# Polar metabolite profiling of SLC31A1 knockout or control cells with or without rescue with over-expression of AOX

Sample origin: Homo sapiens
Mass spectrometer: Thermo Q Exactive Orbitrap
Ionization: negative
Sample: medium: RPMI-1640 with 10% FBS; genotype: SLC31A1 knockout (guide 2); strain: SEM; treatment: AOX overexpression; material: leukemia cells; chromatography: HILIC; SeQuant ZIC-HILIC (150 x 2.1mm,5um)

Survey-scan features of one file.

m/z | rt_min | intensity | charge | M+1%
441.864 | 17.95 | 1.2e6 | - | -
206.950 | 17.95 | 1.1e6 | - | -
897.710 | 17.95 | 1.1e6 | 1 | 17
336.901 | 17.95 | 1.1e6 | - | -
82.975 | 17.95 | 9.5e5 | - | -
789.409 | 17.95 | 8.3e5 | - | -
864.724 | 17.95 | 7.4e5 | 1 | 39
686.281 | 17.95 | 6.6e5 | 2 | 44
983.679 | 17.95 | 6.1e5 | - | -
163.994 | 17.95 | 5.9e5 | - | -
633.297 | 17.95 | 5.4e5 | - | -
484.851 | 17.95 | 5.4e5 | - | -
654.792 | 17.95 | 5.1e5 | - | -
970.689 | 17.95 | 5.0e5 | - | -
772.250 | 17.95 | 4.4e5 | 2 | 101
190.944 | 17.95 | 4.3e5 | - | -
895.374 | 17.95 | 3.5e5 | - | -
230.948 | 17.95 | 2.5e5 | - | -
388.888 | 17.95 | 2.5e5 | - | -
165.973 | 17.95 | 1.9e5 | - | -
182.989 | 17.95 | 1.9e5 | - | -
372.894 | 17.95 | 1.9e5 | - | -
103.413 | 17.95 | 1.8e5 | - | -
283.264 | 17.95 | 1.6e5 | - | -
73.978 | 17.95 | 1.5e5 | - | -
354.860 | 17.95 | 1.4e5 | - | -
285.990 | 17.95 | 1.3e5 | - | -
100.219 | 17.95 | 1.3e5 | - | -
400.655 | 17.95 | 1.2e5 | - | -
85.752 | 17.95 | 1.2e5 | - | -
612.308 | 17.95 | 1.2e5 | - | -
254.930 | 17.95 | 1.0e5 | - | -
412.887 | 17.95 | 1.0e5 | - | -
362.892 | 17.97 | 8.0e5 | - | -
295.406 | 17.97 | 4.4e5 | - | -
243.979 | 17.97 | 3.8e5 | - | -
548.829 | 17.97 | 3.4e5 | - | -
580.314 | 17.97 | 2.0e5 | 2 | 98
420.865 | 17.97 | 1.4e5 | - | -
684.114 | 17.97 | 9.4e4 | - | -
758.759 | 17.97 | 1.4e6 | - | -
802.744 | 17.97 | 1.0e6 | - | -
754.089 | 17.97 | 6.5e5 | - | -
719.266 | 17.97 | 6.3e5 | - | -
873.384 | 17.97 | 5.1e5 | - | -
706.784 | 17.97 | 3.5e5 | - | -
185.976 | 17.97 | 3.5e5 | - | -
845.230 | 17.97 | 3.5e5 | 2 | 83
825.232 | 17.97 | 3.4e5 | - | -
898.211 | 17.97 | 3.4e5 | - | -
878.215 | 17.97 | 3.0e5 | 2 | 79
803.408 | 17.97 | 2.6e5 | - | -
294.890 | 17.97 | 2.4e5 | - | -
838.397 | 17.97 | 2.4e5 | - | -
628.831 | 17.97 | 2.3e5 | - | -
225.969 | 17.97 | 2.2e5 | - | -
571.822 | 17.97 | 2.2e5 | - | -
720.770 | 17.97 | 2.0e5 | - | -
82.973 | 17.97 | 1.9e5 | - | -
387.879 | 17.97 | 1.7e5 | - | -
294.770 | 17.97 | 1.3e5 | - | -
82.087 | 17.97 | 1.2e5 | - | -
667.287 | 17.97 | 1.1e5 | - | -
296.920 | 18.00 | 9.8e5 | - | -
348.889 | 18.00 | 8.8e5 | - | -
526.829 | 18.00 | 7.3e5 | 1 | 9
402.884 | 18.00 | 5.8e5 | - | -
134.973 | 18.00 | 3.5e5 | - | -
574.821 | 18.00 | 2.1e5 | - | -
271.946 | 18.00 | 2.1e5 | - | -
931.196 | 18.00 | 2.1e5 | - | -
813.739 | 18.00 | 1.6e5 | - | -
466.859 | 18.00 | 1.4e5 | - | -
349.390 | 18.00 | 1.3e5 | - | -
242.946 | 18.00 | 1.2e5 | - | -
540.820 | 18.00 | 1.1e5 | - | -
352.946 | 18.00 | 8.9e4 | - | -
354.893 | 18.00 | 8.0e4 | - | -
293.176 | 18.00 | 6.9e4 | - | -
754.423 | 18.02 | 2.4e5 | - | -
378.886 | 18.02 | 1.6e5 | - | -
138.999 | 18.02 | 1.5e5 | - | -
601.806 | 18.02 | 1.1e5 | - | -
73.727 | 18.02 | 8.0e4 | - | -
230.927 | 18.02 | 8.0e4 | - | -
228.913 | 18.04 | 1.5e5 | - | -
296.908 | 18.05 | 7.2e5 | - | -
162.954 | 18.05 | 5.4e5 | - | -
760.761 | 18.05 | 2.3e5 | - | -
228.947 | 18.05 | 2.0e5 | - | -
334.948 | 18.05 | 1.2e5 | - | -
257.922 | 18.05 | 1.2e5 | - | -
228.843 | 18.05 | 1.1e5 | - | -
363.887 | 18.05 | 1.1e5 | - | -
335.062 | 18.05 | 1.0e5 | - | -
228.836 | 18.05 | 1.0e5 | - | -
248.895 | 18.05 | 9.9e4 | - | -
655.292 | 18.05 | 9.4e4 | - | -
220.919 | 18.05 | 8.9e4 | - | -
312.940 | 18.05 | 7.4e4 | - | -
